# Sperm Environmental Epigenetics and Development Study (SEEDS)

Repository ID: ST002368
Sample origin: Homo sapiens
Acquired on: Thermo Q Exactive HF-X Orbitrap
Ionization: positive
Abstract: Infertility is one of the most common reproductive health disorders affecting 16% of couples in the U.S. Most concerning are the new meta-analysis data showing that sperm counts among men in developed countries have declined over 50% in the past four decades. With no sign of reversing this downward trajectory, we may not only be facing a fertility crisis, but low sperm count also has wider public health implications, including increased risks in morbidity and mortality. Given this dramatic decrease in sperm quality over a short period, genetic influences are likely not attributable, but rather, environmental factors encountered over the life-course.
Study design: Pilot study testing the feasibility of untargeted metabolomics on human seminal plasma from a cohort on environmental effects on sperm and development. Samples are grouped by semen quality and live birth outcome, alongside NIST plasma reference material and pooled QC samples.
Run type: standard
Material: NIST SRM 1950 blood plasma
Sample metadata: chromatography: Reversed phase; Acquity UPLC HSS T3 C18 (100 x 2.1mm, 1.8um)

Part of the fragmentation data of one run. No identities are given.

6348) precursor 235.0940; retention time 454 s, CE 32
strong (>30%): 220.9858 235.0949
medium (5-30%): 84.9594 102.0554 145.0177 163.0286 189.0461 193.0020 207.0555

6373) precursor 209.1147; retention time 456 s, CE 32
strong (>30%): 84.9600 176.9832 209.1158
medium (5-30%): 72.9373 90.9473 102.9704 114.9836 130.9797 132.9950 144.9814 148.9901 158.9732 162.9929 191.0704

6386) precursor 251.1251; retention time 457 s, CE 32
strong (>30%): 188.9685 206.9796 218.9794 236.9924
medium (5-30%): 84.9599 174.9532 192.9651 193.0840 204.9643 220.9958 222.9757 232.9973

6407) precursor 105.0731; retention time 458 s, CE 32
strong (>30%): 72.9372 73.0468 90.9477 91.0574
medium (5-30%): 55.9347 56.9425 61.0841 86.9533 102.9472 105.0697
weak (<5%): 59.0684 60.0810 74.9525 79.0542

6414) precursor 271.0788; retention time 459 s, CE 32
strong (>30%): 84.9596 197.0790 200.9159 228.9121 256.9067 257.9061

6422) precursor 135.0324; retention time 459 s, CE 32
strong (>30%): 84.9597
medium (5-30%): 58.9431 87.1005 91.9402 104.9482 106.9639
weak (<5%): 74.9370 86.0963 88.9533 92.9477 102.9699 107.0862 120.9431

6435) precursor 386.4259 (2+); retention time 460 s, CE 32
strong (>30%): 61.8797 77.5613 127.1251 213.9567 344.8789 345.0809 347.7140

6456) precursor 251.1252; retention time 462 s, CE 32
strong (>30%): 188.9687 206.9799 218.9804 236.9920
medium (5-30%): 84.9594 98.9841 174.9531 192.9645 202.9839 204.9656 219.0601 220.9961 222.0547 237.0713

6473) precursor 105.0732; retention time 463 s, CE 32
strong (>30%): 72.9372 73.0470 90.9478 91.0575
medium (5-30%): 56.9426 61.0844 86.9526 102.9481 105.0699
weak (<5%): 55.9349 60.0812 79.0544 88.9321 103.0544

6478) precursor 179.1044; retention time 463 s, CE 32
strong (>30%): 84.9597 132.9585 132.9798 133.0170 161.0121 179.1061
medium (5-30%): 72.9372 90.9479 102.9695 104.9634 104.9841 116.9640 146.9721 150.9687

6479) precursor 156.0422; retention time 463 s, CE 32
strong (>30%): 91.9036 92.9009 113.0191 124.9276 142.9378 156.0422
medium (5-30%): 90.9031 92.9492 114.0220 123.9303 128.0682 141.9414 142.0173 143.0015

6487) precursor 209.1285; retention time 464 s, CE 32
strong (>30%): 84.9599 176.9842
medium (5-30%): 72.9366 90.9479 114.9838 130.9795 131.0006 132.9955 144.9857 148.9909 153.1390 158.9741 162.9960 183.9115
